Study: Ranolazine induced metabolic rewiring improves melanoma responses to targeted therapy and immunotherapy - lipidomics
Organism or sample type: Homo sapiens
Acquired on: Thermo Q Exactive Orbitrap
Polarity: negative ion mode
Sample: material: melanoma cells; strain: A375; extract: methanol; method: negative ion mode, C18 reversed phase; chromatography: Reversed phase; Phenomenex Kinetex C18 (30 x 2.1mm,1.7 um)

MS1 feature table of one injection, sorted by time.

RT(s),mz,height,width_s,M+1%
114,503.2866,9.4e3,11,-
114,285.2437,6.6e4,11,19
114,283.2482,7.2e3,12,-
114,323.1902,2.2e4,3,-
114,701.3335,1.8e4,4,-
114,425.2911,1.3e4,24,-
114,369.3013,1.0e4,3,-
114,166.0501,8.3e3,4,-
115,325.0788,4.0e4,5,-
115,386.2375,1.4e4,5,-
115,457.2448,1.1e4,38,-
115,421.2266,1.1e4,2,-
115,200.1368,9.3e3,25,-
115,451.1513,3.3e4,5,-
115,413.2911,2.0e4,26,-
115,434.2366,1.5e4,2,-
115,139.0390,1.1e4,7,-
115,493.2652,1.1e4,5,-
115,413.2547,1.0e4,5,-
115,367.2491,1.0e4,14,-
116,410.2373,1.8e4,2,-
116,164.0344,9.5e3,3,-
116,130.0579,8.3e3,3,-
116,429.3338,4.7e4,5,23
116,369.2197,1.5e4,3,-
116,387.2395,1.2e4,6,-
116,167.0817,1.1e4,13,-
116,361.2236,1.0e4,6,-
116,415.3070,9.3e3,3,-
116,337.1849,1.6e4,9,-
116,328.2577,1.0e4,13,-
116,403.2340,9.3e3,20,-
116,282.2158,8.9e3,3,-
116,196.8943,8.5e3,4,-
117,526.3154,7.8e4,4,43
117,374.3278,5.9e4,5,23
117,351.2159,2.3e4,14,-
117,367.2155,2.0e4,8,-
117,339.2541,1.9e4,37,-
117,251.2016,1.5e4,16,-
117,209.1543,1.2e4,27,-
117,305.1609,8.9e3,4,-
117,176.8582,8.5e3,12,-
117,515.6810,8.5e4,3,49
117,410.1620,3.3e4,3,-
117,407.1874,2.5e4,3,-
117,147.7881,1.5e4,3,-
117,499.2676,1.1e4,4,-
118,281.2125,4.1e4,17,-
118,183.0112,1.1e4,2,-
118,339.1813,9.1e3,6,-
118,238.9126,1.4e4,53,-
118,331.2129,1.2e4,4,-
118,383.2440,9.6e3,8,-
118,183.1132,8.9e3,12,-
118,571.2906,3.1e4,4,35
118,553.3356,3.0e4,9,-
118,611.0374,2.6e4,3,-
118,528.6891,2.5e4,3,-
118,411.2407,2.2e4,7,-
118,297.1710,9.1e3,11,-
119,621.3051,2.2e4,5,-
119,455.2666,1.2e4,9,-
119,231.1237,9.0e3,14,-
119,522.2840,1.3e5,5,26
119,498.2630,4.4e4,5,-
119,598.3088,3.5e4,7,-
119,496.2684,2.1e4,3,-
119,427.3069,2.0e4,29,-
119,761.3912,1.3e4,3,-
119,332.2809,1.2e4,3,-
119,313.2025,1.2e4,60,-
119,411.3484,1.1e4,7,-
119,166.0501,9.9e3,4,-
119,441.2860,9.5e3,6,-
120,510.3201,2.4e4,4,-
120,483.2734,1.5e4,5,-
120,355.0893,1.1e4,4,-
120,378.2418,4.2e4,4,-
120,567.2978,1.6e4,8,-
120,404.1503,1.1e4,4,-
120,367.2491,1.1e4,3,-
120,151.0755,1.0e4,51,-
121,450.2630,6.6e4,7,-
121,362.2373,2.2e4,2,-
121,501.2708,1.0e4,7,-
121,333.2286,1.1e5,3,19
121,597.3053,9.7e4,7,-
121,255.2467,1.8e4,26,-
121,478.2934,1.4e4,4,-
121,483.3330,1.3e4,18,-
121,513.3431,1.2e4,4,-
121,443.2655,1.1e4,4,-
121,499.3277,1.0e4,3,-
121,200.1368,8.9e3,6,-
122,337.2059,1.4e5,3,19
122,441.3589,1.4e4,8,-
122,517.2653,1.0e4,5,-
122,552.3311,1.1e5,7,-
122,221.1544,3.2e4,6,-
122,281.1747,1.7e4,16,-
122,503.2870,1.1e4,9,-
122,515.2862,1.0e4,5,-
122,285.0984,9.5e3,3,-
122,469.3170,9.0e3,5,-
122,250.1449,8.3e4,4,19
122,509.2888,4.6e4,4,25
122,433.2446,1.3e4,31,-
122,431.1926,1.0e4,8,-
122,225.0250,1.0e4,5,-
122,449.2395,8.5e3,3,-
123,307.1950,7.0e4,4,-
123,447.1345,1.4e4,12,-
123,289.1658,1.3e4,5,-
123,284.2314,7.3e4,10,-
123,403.2704,6.6e4,19,26
123,211.1699,2.9e4,43,-
123,451.2675,1.4e4,5,-
123,176.8581,9.6e3,5,-
123,311.1868,9.5e3,2,-
123,415.3069,9.5e3,3,-
124,381.2319,1.0e5,3,17
124,409.2363,4.9e4,3,23
124,602.3466,3.0e4,5,-
124,209.1179,1.3e4,76,-
124,163.0756,8.6e3,7,-
124,388.2531,1.1e5,3,27
124,578.3467,4.6e4,8,29
124,421.2039,1.4e4,3,-
124,477.2702,1.3e4,36,-
124,611.0371,1.0e4,2,-
124,251.1289,8.9e3,3,-
125,244.8971,5.6e4,48,-
125,469.2835,4.1e4,3,-
125,408.2521,2.7e4,3,-
125,626.3472,2.4e4,5,-
125,136.0555,1.2e4,2,-
125,409.2961,8.8e3,5,-
125,425.2582,5.7e4,3,22
125,321.2202,4.0e4,5,-
125,358.2424,3.9e4,2,-
125,198.9036,3.1e4,44,-
125,424.1779,2.1e4,4,-
125,540.3310,2.1e4,4,-
125,415.2706,2.1e4,15,-
125,557.3348,1.8e4,7,-
125,449.3122,1.7e4,3,-
125,373.0453,1.3e4,8,-
125,329.1246,1.0e4,2,-
125,305.1610,9.2e3,8,-
125,407.2201,3.2e4,4,-
125,513.3094,2.4e4,3,-
125,365.2696,1.2e4,10,-
125,127.0389,1.1e4,48,-
125,132.8990,1.1e4,9,-
125,169.0498,1.1e4,81,-
125,427.2336,1.0e4,4,-
126,501.2829,7.7e4,5,-
126,503.2500,1.1e4,10,-
126,152.0343,9.3e3,5,-
126,1395.7500,3.1e4,3,227
126,449.3277,1.2e4,3,-
126,593.1226,1.0e4,5,-
126,361.2236,9.1e3,4,-
127,165.0400,1.7e5,3,-
127,149.0086,1.2e5,3,-
127,435.2510,3.8e4,3,-
127,314.2422,1.9e4,19,-
127,166.0395,1.8e4,3,-
127,499.3282,1.2e4,6,-
127,524.3360,8.8e4,5,35
127,419.3020,1.3e4,5,-
127,231.1236,1.2e4,7,-
127,261.1345,1.1e4,3,-
127,435.3238,1.1e4,2,-
127,439.3069,1.1e4,9,-
127,376.3072,1.8e4,3,-
127,193.0864,1.3e4,66,-
127,413.2550,1.1e4,4,-
128,417.2861,5.3e4,5,-
128,371.2805,3.1e4,13,-
128,502.2858,1.6e4,4,-
128,401.2546,1.3e4,29,-
128,401.3023,1.2e4,6,-
128,345.1921,1.1e4,13,-
128,476.2785,5.6e4,9,27
128,351.2217,3.8e4,3,-
128,373.2961,1.4e4,7,-
128,399.0974,1.4e4,5,-
128,235.1338,1.1e4,7,-
129,441.3226,2.1e4,33,-
129,297.2073,1.2e4,7,-
129,517.2659,1.1e4,4,-
129,237.1495,1.0e4,5,-
129,481.3540,1.0e4,4,-
129,566.3467,2.9e4,5,-
129,526.2530,1.3e4,9,-
129,453.3223,1.1e4,5,-
129,321.2107,8.5e4,3,17
129,429.2861,4.8e4,10,23
129,267.1239,1.2e4,4,-
129,361.2237,1.2e4,5,-
129,285.0982,1.1e4,4,-
129,373.1509,1.0e4,4,-
130,329.1973,1.9e4,21,-
130,152.0707,9.2e3,4,-
130,355.0893,8.9e4,3,24
130,549.3673,3.5e4,3,-
130,395.2468,2.5e4,6,-
130,422.2681,2.4e4,8,-
130,464.2785,2.4e4,6,-
130,455.3386,2.3e4,23,-
130,333.1922,1.1e4,3,-
131,353.2160,2.5e4,5,-
131,358.2965,1.6e4,2,-
131,426.3313,1.2e4,2,-
131,313.2751,6.8e4,12,24
131,439.2730,2.4e4,4,-
131,483.2986,1.4e4,3,-
132,457.3661,2.9e4,4,-
132,409.2963,1.7e4,11,-
132,418.3258,1.2e4,4,-
132,179.6175,1.2e4,3,-
132,357.2649,1.1e4,10,-
132,427.2337,1.0e4,4,-
132,372.1607,2.4e4,8,-
132,390.2952,1.3e4,3,-
132,209.1179,1.1e4,8,-
132,480.3096,9.4e4,3,30
132,595.3193,4.4e4,3,34
132,557.3203,2.2e4,3,-
132,571.3491,1.5e4,8,-
132,305.1608,9.9e3,5,-
133,359.2442,8.4e4,4,-
133,466.3305,5.2e4,3,-
133,540.3314,3.0e4,4,43
133,379.2468,2.9e4,11,-
133,309.2437,1.9e4,19,-
133,636.3503,1.8e4,5,-
133,449.2397,1.0e4,5,-
133,356.2892,9.3e3,2,-
133,450.2726,2.8e4,3,-
133,383.3283,2.3e4,3,-
133,218.8762,1.5e4,33,-
133,517.3022,1.2e4,10,-
133,525.4165,1.1e4,3,-
133,144.0736,1.1e4,10,-
133,231.1236,1.0e4,2,-
134,390.2688,5.6e4,3,-
134,321.2436,1.8e4,13,-
134,489.2705,1.3e4,34,-
134,355.2128,1.0e4,9,-
134,339.1819,1.0e4,2,-
134,637.3963,4.1e4,3,49
134,297.2072,1.1e4,3,-
134,345.2284,1.3e5,3,18
134,429.1079,3.6e4,4,32
134,502.2951,3.6e4,7,-
134,687.4124,3.1e4,3,49
134,621.3342,2.2e4,2,-
134,365.2369,1.5e4,2,-
135,399.0972,1.9e4,3,-
135,506.3248,4.6e4,5,-
135,520.3858,2.9e4,4,42
135,617.3130,1.9e4,3,-
135,583.3355,1.5e4,3,-
135,163.8394,1.2e4,2,-
136,481.3532,1.6e4,8,-
136,251.2017,4.8e4,11,-
136,437.2665,1.8e4,2,-
136,596.3576,1.7e4,2,-
136,356.0893,1.4e4,3,-
137,492.3463,1.2e5,5,26
137,174.8601,1.1e4,3,-
137,538.3518,1.4e5,4,37
137,409.3440,2.9e4,3,-
137,497.3486,1.3e4,7,-
137,299.2017,2.5e4,6,-
137,563.2717,1.5e4,4,-
137,457.2812,1.3e4,13,-
137,449.2396,1.3e4,3,-
137,525.3801,1.2e4,8,-
138,540.3677,1.5e5,3,31
138,347.2441,1.3e5,3,17
138,427.1600,8.1e4,4,28
138,401.1638,6.5e4,4,-
138,337.2153,4.0e4,3,-
138,528.3099,3.6e4,5,-
138,312.2627,2.4e4,11,-
138,426.1639,2.3e4,4,-
138,585.3642,2.1e4,8,-
138,423.3119,1.7e4,11,-
138,149.0598,1.6e4,44,-
138,383.2442,1.5e4,7,-
138,219.9773,1.4e4,52,-
138,297.2072,1.4e4,5,-
138,517.2658,1.4e4,5,-
138,451.3433,1.3e4,9,-
138,287.2231,1.3e4,5,-
139,129.0909,6.9e4,157,-
139,481.2996,5.9e4,4,-
139,215.1285,5.7e4,5,-
139,197.1177,4.1e4,22,-
139,169.0498,1.1e4,8,-
139,483.4058,1.6e4,8,-
139,151.0390,1.5e4,122,-
139,417.2499,1.4e4,17,-
139,297.1710,1.3e4,18,-
140,311.2594,1.1e5,22,-
140,187.0969,7.0e4,16,-
140,443.3017,5.7e4,8,-
140,301.2174,5.6e4,4,-
140,568.3628,3.8e4,4,-
140,255.2191,2.0e4,83,-
140,183.0040,1.5e4,64,-
140,306.1349,1.2e4,4,-
140,461.2760,1.2e4,4,-
140,323.2594,9.0e4,5,20
140,217.8778,4.1e4,45,-
140,459.3333,4.1e4,3,-
140,412.3429,3.7e4,3,-
140,529.4479,2.5e4,3,-
140,423.3483,2.0e4,5,-
140,471.2233,1.9e4,4,-
140,381.3013,1.6e4,19,-
140,345.1921,1.5e4,11,-
140,403.2340,1.4e4,5,-
140,144.1100,1.3e4,4,-
140,231.1236,1.2e4,5,-
140,363.2028,1.2e4,6,-
141,247.1187,1.5e5,3,12
141,309.2051,7.7e4,4,-
141,240.0586,3.6e4,3,-
141,241.0564,2.6e4,3,-
141,370.3048,2.0e4,14,-
141,295.1898,1.8e4,4,-
141,441.2501,1.3e4,5,-
141,193.0864,1.3e4,11,-
141,277.2174,5.7e4,4,-
141,566.3832,3.8e4,3,-
141,551.3825,3.6e4,3,-
141,466.2942,6.5e4,3,-
141,219.1751,6.1e4,14,24
141,395.2440,4.4e4,3,-
141,564.3674,3.5e4,5,-
141,734.4125,1.7e4,2,-
141,349.2751,1.6e4,2,-
141,349.2421,1.6e4,2,-
141,594.3779,1.3e4,2,-
141,520.3855,1.1e4,2,-
142,233.1028,5.0e4,4,-
142,671.4173,3.0e4,2,-
142,505.2656,1.2e4,3,-
142,463.2909,2.3e4,16,-
142,281.1396,1.4e4,41,-
142,447.1342,1.2e4,5,-
143,521.2608,1.4e4,2,-
143,387.2754,4.0e4,13,-
143,552.3675,1.9e4,3,-
143,462.2994,1.3e5,4,25
143,457.3175,1.0e5,4,24
143,219.0871,2.3e4,3,-
143,501.3656,1.8e4,2,-
143,267.1240,1.5e4,13,-
143,265.2174,1.4e4,5,-
143,417.2499,1.2e4,3,-
143,219.9772,1.2e4,3,-
144,327.2542,1.1e5,6,24
144,325.0787,9.8e4,4,-
144,326.0780,2.2e4,2,-
144,170.1178,1.3e4,6,-
145,498.3911,1.6e4,2,-
145,137.0597,1.5e4,43,-
145,429.1079,1.4e5,3,-
145,294.1349,2.1e4,3,-
145,468.3780,1.5e4,4,-
145,503.2500,1.4e4,11,-
145,128.0341,1.4e4,7,-
145,281.2124,1.4e4,5,-
145,165.8365,1.3e4,4,-
145,517.2655,1.3e4,5,-
145,154.0863,1.2e4,4,-
145,164.0707,1.2e4,3,-
145,216.8800,3.1e4,40,-
145,431.1043,2.8e4,3,-
145,441.1756,1.2e4,2,-
146,335.2206,6.2e4,4,-
146,508.3407,5.2e4,4,-
146,270.2521,2.2e4,84,-
146,391.3164,1.9e4,14,-
146,739.5014,1.9e4,5,-
146,355.2129,1.7e4,10,-
146,399.2752,1.5e4,6,-
146,504.1278,1.4e4,3,-
146,151.0754,1.4e4,7,-
146,383.2078,1.1e4,4,-
146,245.8947,1.1e5,45,-
146,437.3270,2.1e4,8,-
146,435.2239,1.6e4,2,-
146,391.3058,1.5e4,4,-
